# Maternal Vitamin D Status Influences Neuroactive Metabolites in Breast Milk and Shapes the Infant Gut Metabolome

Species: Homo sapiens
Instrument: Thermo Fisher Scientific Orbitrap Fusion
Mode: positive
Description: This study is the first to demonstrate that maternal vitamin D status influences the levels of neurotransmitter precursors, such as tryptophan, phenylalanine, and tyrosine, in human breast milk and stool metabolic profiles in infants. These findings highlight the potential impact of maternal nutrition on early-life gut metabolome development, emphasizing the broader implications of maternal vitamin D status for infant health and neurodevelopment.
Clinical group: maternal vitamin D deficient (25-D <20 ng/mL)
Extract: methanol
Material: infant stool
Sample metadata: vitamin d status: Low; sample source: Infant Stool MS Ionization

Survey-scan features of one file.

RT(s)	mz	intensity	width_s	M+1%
2052	547.4395	2.9e4	2	40
2057	111.0203	1.3e5	2	-
2058	100.5100	4.6e4	3	-
2060	136.0216	1.2e5	5	-
2060	139.9879	1.1e5	5	-
2060	141.9833	4.6e4	9	-
2061	111.0203	1.8e5	4	-
2061	112.0180	7.0e4	2	-
2062	111.0204	1.0e5	4	-
2065	111.0204	9.9e4	3	-
2066	139.9879	1.2e5	2	-
2066	533.4542	1.2e5	2	31
2066	511.4721	6.1e4	2	41
2066	528.4987	4.8e4	2	28
2066	643.5873	4.6e4	2	44
2066	391.2843	3.8e4	2	-
2066	339.3453	2.7e4	4	-
2066	111.0203	9.3e4	3	-
2068	111.0205	6.5e4	4	-
2069	144.9822	7.4e4	9	-
2070	141.9833	7.0e4	2	-
2070	534.4577	4.9e4	3	-
2070	165.9910	4.4e4	2	-
2070	603.4925	2.9e4	3	-
2071	136.0216	1.2e5	7	-
2071	124.0870	9.7e4	7	-
2071	144.9822	7.6e4	3	-
2071	603.4826	4.2e4	3	-
2071	547.4392	2.7e4	4	-
2072	139.9879	1.6e5	2	-
2073	217.1047	2.7e4	2	-
2076	139.9879	1.5e5	3	-
2076	338.3418	1.4e5	5	25
2076	144.9822	1.0e5	9	-
2076	391.2843	5.0e4	4	-
2076	259.1904	3.1e4	5	-
2077	136.0216	1.6e5	5	-
2077	139.9879	1.8e5	2	5
2077	511.4721	6.1e4	5	-
2077	643.5870	5.4e4	4	-
2077	165.9910	5.3e4	5	-
2077	528.4986	4.4e4	5	-
2077	603.4924	3.1e4	5	-
2080	136.0216	1.5e5	2	-
2080	124.0870	1.1e5	11	-
2080	100.5100	5.8e4	3	-
2080	111.5220	2.7e4	3	-
2080	112.0183	5.6e4	3	-
2081	136.0216	1.2e5	2	-
2082	100.5100	4.4e4	2	-
2084	136.0216	1.5e5	8	-
2084	338.3418	1.1e5	2	25
2084	533.4542	9.9e4	3	35
2084	511.4721	5.5e4	3	42
2084	643.5871	5.1e4	3	42
2084	528.4986	4.5e4	3	34
2086	112.0180	1.0e5	2	-
2087	136.0217	9.3e4	3	-
2087	111.0205	7.4e4	3	-
2087	144.9821	9.2e4	5	-
2087	261.1309	4.0e4	8	-
2087	100.5101	3.7e4	1	-
2087	305.1571	2.8e4	4	-
2088	112.0180	9.1e4	2	-
2088	115.9641	3.7e4	8	-
2092	338.3418	1.1e5	4	26
2092	511.4718	7.7e4	4	38
2093	136.0216	1.1e5	3	-
2093	165.9910	9.1e4	4	-
2093	217.1046	2.9e4	8	12
2093	144.9821	1.1e5	6	-
2093	149.9308	4.2e4	61	-
2094	100.5100	1.1e5	3	-
2094	547.4388	7.0e4	3	33
2094	165.9910	1.0e5	2	-
2095	102.0339	3.4e4	2	-
2096	102.0339	1.0e5	1	-
2096	184.0016	9.8e4	4	-
2096	117.9595	5.1e4	4	-
2096	113.0168	4.6e4	4	-
2096	139.0179	6.1e4	2	-
2096	125.9863	5.4e4	2	-
2097	112.9668	1.0e5	4	-
2098	379.2382	1.3e5	11	42
2098	123.0404	7.1e4	8	16
2098	143.9968	6.1e4	2	-
2098	349.7386	5.7e4	9	-
2098	147.9311	4.9e4	71	-
2098	380.2361	4.5e4	13	64
2098	190.9573	4.4e4	73	-
2098	151.0353	2.9e4	7	12
2099	113.0167	7.9e4	3	-
2099	140.9617	6.8e4	3	-
2100	209.0130	1.6e5	14	-
2100	246.1614	7.8e4	10	33
2100	140.9912	6.9e4	16	-
2100	208.0209	3.4e4	13	-
2100	124.9644	2.9e4	13	-
2101	143.9968	7.3e4	8	-
2101	100.0140	5.4e4	10	-
2101	188.9577	4.7e4	33	-
2101	158.9723	2.8e4	9	-
2101	256.1455	2.8e4	13	34
2101	185.9970	7.3e4	13	9
2101	102.5356	3.8e4	8	-
2101	138.9801	3.5e4	15	-
2101	114.0166	3.4e4	14	-
2102	111.5219	1.7e5	16	-
2102	109.5217	1.0e5	10	-
2102	140.9617	8.9e4	6	-
2102	112.5197	6.5e4	11	-
2102	143.9590	4.2e4	11	-
2102	129.0547	3.4e4	3	-
2102	111.5189	3.3e4	15	-
2102	112.5181	3.0e4	10	-
2102	157.9885	2.9e4	20	-
2102	184.0015	1.7e5	15	-
2102	181.9882	1.3e5	9	-
2102	140.9957	5.7e4	13	-
2102	188.9786	3.1e4	10	15
2103	116.9719	8.5e4	12	-
2103	255.1478	5.4e4	17	33
2103	101.5088	4.6e4	16	-
2103	161.9696	3.9e4	12	-
2103	133.9747	3.7e4	26	-
2103	175.4802	3.2e4	13	-
2103	118.9674	2.9e4	15	-
2103	117.9595	1.3e5	19	-
2103	484.9835	4.2e4	14	16
2103	371.3262	4.0e4	2	-
2103	147.0651	3.9e4	5	-
2103	356.1365	2.9e4	21	20
2103	499.9590	2.8e4	12	-
2104	158.9861	1.7e5	28	5
2104	526.0102	5.8e4	16	14
2104	371.3283	4.8e4	4	-
2105	284.9107	6.4e4	17	-
2107	282.6340	5.4e4	15	34
2107	178.9907	5.0e4	33	-
2108	124.0870	1.2e5	28	-
2108	129.0547	7.5e4	6	-
2108	174.9568	4.6e4	117	-
2108	165.9829	1.1e5	6	6
2108	312.1336	8.8e4	16	30
2108	502.9562	4.7e4	19	-
2108	125.9642	3.4e4	34	-
2108	162.0761	3.2e4	48	-
2108	543.9828	1.3e5	20	15
2109	121.9662	4.9e4	16	-
2109	110.0085	3.8e4	18	-
2109	182.9618	3.5e4	34	-
2110	195.9935	9.3e4	21	6
2110	119.0136	4.2e4	18	-
2111	313.1313	3.7e4	14	-
2111	643.5862	3.4e4	16	47
2111	217.1046	3.0e4	28	-
2112	129.0547	8.7e4	4	-
2113	126.9721	6.2e4	75	-
2113	497.2925	3.3e4	18	-
2114	140.9513	3.4e4	43	-
2114	371.3262	5.4e4	13	-
2115	371.3002	5.1e4	5	-
2116	129.0547	1.0e5	4	-
2117	167.9986	5.0e4	49	-
2120	310.6295	4.1e4	25	-
2124	311.1333	5.5e4	21	31
2125	129.0547	1.2e5	8	-
2127	188.9576	3.5e4	39	-
2128	115.9641	1.6e5	3	-
2128	129.0547	1.2e5	5	-
2129	282.9103	3.0e4	56	-
2132	500.9559	5.3e4	42	-
2133	469.2249	4.4e4	19	-
2134	129.0547	1.3e5	6	-
2135	371.3287	7.8e4	33	-
2135	371.2966	2.8e4	4	-
2138	141.9833	1.2e5	20	-
2140	130.0080	4.4e4	89	-
2141	129.0547	1.2e5	4	-
2141	155.9936	5.3e4	75	-
2141	115.9641	1.5e5	2	-
2141	122.9641	2.8e4	69	-
2142	149.9561	1.1e5	53	-
2142	138.9953	6.5e4	69	-
2142	153.0110	3.2e4	70	-
2142	371.3007	4.3e4	3	-
2144	156.9907	1.6e5	2	-
2144	129.0547	1.3e5	13	-
2144	115.9641	1.4e5	5	-
2146	156.9907	1.6e5	2	-
2146	167.9820	5.6e4	84	-
2146	147.9705	3.8e4	48	-
2147	371.2982	4.9e4	9	-
2148	371.3287	7.5e4	8	-
2149	355.2631	4.8e4	37	-
2149	156.9907	1.6e5	4	-
2150	227.9828	1.1e5	89	-
2150	303.8836	7.5e4	75	-
2150	115.9641	1.4e5	7	-
2151	152.9950	7.5e4	72	-
